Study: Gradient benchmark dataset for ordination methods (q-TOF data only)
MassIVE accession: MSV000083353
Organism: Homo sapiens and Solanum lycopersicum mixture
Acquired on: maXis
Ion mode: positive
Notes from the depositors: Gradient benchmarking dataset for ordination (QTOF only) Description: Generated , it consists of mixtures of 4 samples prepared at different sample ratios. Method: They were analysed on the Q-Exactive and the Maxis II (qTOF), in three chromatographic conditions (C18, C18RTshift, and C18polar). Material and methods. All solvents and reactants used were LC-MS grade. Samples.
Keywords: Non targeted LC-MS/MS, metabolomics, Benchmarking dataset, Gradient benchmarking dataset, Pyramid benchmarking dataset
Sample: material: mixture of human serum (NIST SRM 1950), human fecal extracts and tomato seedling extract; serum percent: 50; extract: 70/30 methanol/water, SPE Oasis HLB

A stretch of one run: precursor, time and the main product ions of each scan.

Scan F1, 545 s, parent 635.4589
- VS [over 50%]: 355.215
- S [20 to 50%]: 337.205, 356.218, 373.225
- M [5 to 20%]: 374.228, 635.455
- W [up to 5%]: 338.210

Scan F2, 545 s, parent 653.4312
- VS [over 50%]: 371.188, 373.188
- S [20 to 50%]: 215.059, 372.193
- M [5 to 20%]: 185.011, 189.009, 217.054, 271.084, 284.091, 289.095, 291.089, 299.115, 300.113, 301.107, 353.178, 355.176, 357.174, 374.190, 375.185, 391.199, 651.427, 653.427

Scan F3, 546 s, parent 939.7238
- VS [over 50%]: 343.222
- M [5 to 20%]: 321.240, 344.225
- W [up to 5%]: 355.214, 484.349, 637.468

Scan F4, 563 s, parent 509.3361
- VS [over 50%]: 165.090, 245.049
- S [20 to 50%]: 205.124, 285.076
- M [5 to 20%]: 166.088, 179.106, 187.116, 246.050, 286.081
- W [up to 5%]: 105.070, 138.002, 177.002, 188.107, 206.125, 209.090, 233.108, 247.049, 255.043, 258.838

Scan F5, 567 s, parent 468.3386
- VS [over 50%]: 151.077
- S [20 to 50%]: 321.278
- M [5 to 20%]: 81.070, 123.115, 152.078, 173.061, 177.093, 178.095, 191.105, 203.105, 205.125, 207.031, 213.091, 221.115, 231.142, 241.045, 243.053, 414.342, 431.350
- W [up to 5%]: 322.296, 353.239, 417.238

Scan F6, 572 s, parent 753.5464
- VS [over 50%]: 592.437
- S [20 to 50%]: 593.440, 610.443
- M [5 to 20%]: 165.093, 177.019, 177.093, 180.105, 184.071, 205.126, 528.612, 592.374, 594.437, 609.437, 611.465
- W [up to 5%]: 166.092, 231.049, 313.104, 337.157, 426.353, 626.310, 719.525, 737.531

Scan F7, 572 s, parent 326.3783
- VS [over 50%]: 186.224, 326.381
- M [5 to 20%]: 80.059, 99.080, 143.996, 174.900, 204.810, 206.888, 233.900, 235.893, 238.878, 245.228, 267.072, 303.191

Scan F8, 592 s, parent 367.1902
- VS [over 50%]: 174.989, 189.005
- S [20 to 50%]: 116.975, 131.000, 142.998, 167.040, 170.997, 176.992, 181.052, 185.012, 191.001, 299.127, 319.151
- M [5 to 20%]: 148.961, 153.019, 157.019, 158.994, 160.977, 173.014, 187.003, 203.022, 305.137

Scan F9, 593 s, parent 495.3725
- VS [over 50%]: 303.183
- S [20 to 50%]: 285.176
- M [5 to 20%]: 267.163, 286.177, 304.184, 321.194, 351.336, 441.220
- W [up to 5%]: 117.963, 189.005, 203.178, 268.162, 319.156, 442.223

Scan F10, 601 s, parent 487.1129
- VS [over 50%]: 485.360
- S [20 to 50%]: 485.116
- M [5 to 20%]: 487.112
- W [up to 5%]: 203.064

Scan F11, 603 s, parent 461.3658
- VS [over 50%]: 165.091, 203.106
- S [20 to 50%]: 166.099, 225.043, 229.124, 299.060
- M [5 to 20%]: 135.078, 137.097, 167.105, 177.093, 178.099, 179.072, 189.086, 204.106, 205.123, 207.033, 223.063, 226.045, 231.131, 233.118, 281.051, 444.362

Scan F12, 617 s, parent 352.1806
- VS [over 50%]: 174.991, 185.010, 189.005
- S [20 to 50%]: 131.000, 140.984, 143.000, 153.021, 157.011, 170.999, 176.982, 187.008, 191.004, 199.027, 201.015, 203.022, 307.138, 311.190, 327.166
- M [5 to 20%]: 169.015, 179.039, 195.067, 329.201

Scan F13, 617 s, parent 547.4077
- VS [over 50%]: 311.188
- S [20 to 50%]: 329.200
- M [5 to 20%]: 293.180, 312.192, 330.202
- W [up to 5%]: 294.181

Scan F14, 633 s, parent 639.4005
- VS [over 50%]: 639.403
- M [5 to 20%]: 177.085, 184.076, 244.941, 449.279, 529.323, 547.342, 621.384, 622.397, 637.372
- W [up to 5%]: 211.066, 223.167, 237.149, 282.029, 325.166, 351.192, 439.057, 484.335, 595.285, 615.854

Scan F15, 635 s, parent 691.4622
- VS [over 50%]: 691.459
- S [20 to 50%]: 184.072
- M [5 to 20%]: 104.106, 633.471
- W [up to 5%]: 139.043, 153.088, 160.100, 167.034, 180.999, 184.045, 184.972, 207.136, 258.934, 279.064, 303.196, 365.134, 519.913, 539.989, 589.334, 639.991, 669.337, 689.421

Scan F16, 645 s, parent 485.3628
- VS [over 50%]: 321.275, 485.359
- M [5 to 20%]: 186.067, 243.226, 322.277, 483.342
- W [up to 5%]: 197.090, 212.874, 270.017, 323.280, 337.227, 354.181, 469.110

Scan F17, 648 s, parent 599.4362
- VS [over 50%]: 337.205
- S [20 to 50%]: 319.193, 338.208
- M [5 to 20%]: 221.151, 320.199
- W [up to 5%]: 355.218

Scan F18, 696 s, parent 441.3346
- VS [over 50%]: 158.034, 441.330
- S [20 to 50%]: 305.282
- M [5 to 20%]: 160.050
- W [up to 5%]: 159.038, 174.987, 199.073, 228.114, 306.284

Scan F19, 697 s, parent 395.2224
- VS [over 50%]: 174.990, 189.006
- S [20 to 50%]: 116.974, 131.000, 148.962, 157.016, 170.995, 173.013, 176.987, 185.011, 191.001, 199.025, 209.085
- M [5 to 20%]: 145.016, 158.995, 181.053, 184.991, 187.026, 195.070, 199.002, 201.022, 203.022

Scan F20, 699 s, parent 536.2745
- VS [over 50%]: 536.274
- M [5 to 20%]: 311.222, 463.294, 476.255, 507.273
- W [up to 5%]: 112.126, 195.068, 212.900, 244.895, 246.906, 258.928, 289.222, 306.939, 391.051, 447.213, 447.261, 462.240, 464.295, 475.250, 477.265, 508.279, 520.242

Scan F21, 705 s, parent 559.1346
- VS [over 50%]: 559.131
- M [5 to 20%]: 223.067, 225.060, 227.039, 301.063, 357.076
- W [up to 5%]: 125.095, 226.046, 228.046, 229.057, 281.177, 283.047, 285.014, 287.004, 288.014, 299.060, 300.055, 302.066, 303.061, 315.177, 356.069, 376.746

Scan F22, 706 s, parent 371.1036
- VS [over 50%]: 285.011
- S [20 to 50%]: 267.003, 268.979, 283.033, 299.064
- M [5 to 20%]: 133.014, 149.045, 168.055, 247.004, 250.966, 265.017, 267.033, 268.005, 269.983, 281.052, 286.015, 287.008, 300.062, 303.023, 304.004, 304.030, 307.925

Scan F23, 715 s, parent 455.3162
- VS [over 50%]: 173.020
- S [20 to 50%]: 455.316
- M [5 to 20%]: 172.972, 174.023, 209.080, 227.200, 256.079, 256.261
- W [up to 5%]: 107.086, 128.961, 145.018, 146.944, 165.082, 175.152, 189.121, 201.135, 251.118, 253.135, 257.185, 299.063, 334.791, 339.171

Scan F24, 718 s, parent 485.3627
- VS [over 50%]: 485.362
- M [5 to 20%]: 109.031, 155.993, 202.055, 209.079, 283.263, 339.221, 482.337, 482.380, 483.375
- W [up to 5%]: 85.083, 158.968, 176.157, 208.973, 278.261, 297.944, 311.193, 314.953, 319.267, 321.267, 323.212, 347.964

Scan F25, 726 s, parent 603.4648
- VS [over 50%]: 339.220
- S [20 to 50%]: 321.211, 357.232
- M [5 to 20%]: 340.225, 601.439
- W [up to 5%]: 229.159, 287.198

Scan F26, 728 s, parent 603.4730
- VS [over 50%]: 339.221
- S [20 to 50%]: 321.209
- M [5 to 20%]: 221.153, 340.227, 357.228, 601.444
- W [up to 5%]: 197.080, 209.129, 250.178, 287.117, 293.209, 343.223, 459.379

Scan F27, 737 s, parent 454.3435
- VS [over 50%]: 454.341
- M [5 to 20%]: 113.064, 120.075, 129.056, 151.083, 171.119, 172.051, 173.064, 175.150, 188.052, 192.108, 207.109, 211.176, 213.089, 227.202, 254.000, 261.138, 305.289, 339.191, 356.211
- W [up to 5%]: 185.130, 212.087

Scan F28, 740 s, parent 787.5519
- VS [over 50%]: 184.074, 787.549
- M [5 to 20%]: 185.079, 395.251, 524.498, 525.499
- W [up to 5%]: 396.268

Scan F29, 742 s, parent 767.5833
- VS [over 50%]: 357.277
- S [20 to 50%]: 184.074, 355.268, 358.283
- M [5 to 20%]: 215.177, 245.156, 261.180, 309.258, 310.258, 321.254, 337.249, 339.262, 356.270, 359.296, 373.277, 729.551, 730.537
- W [up to 5%]: 135.119, 193.121, 229.195, 249.180, 338.258

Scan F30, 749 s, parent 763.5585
- VS [over 50%]: 184.073
- S [20 to 50%]: 355.260, 373.274
- M [5 to 20%]: 109.101, 185.077, 186.080, 309.256, 319.255, 337.250, 356.267, 357.278
- W [up to 5%]: 243.214, 245.116, 259.171, 301.074, 338.262, 339.271, 359.299, 728.532
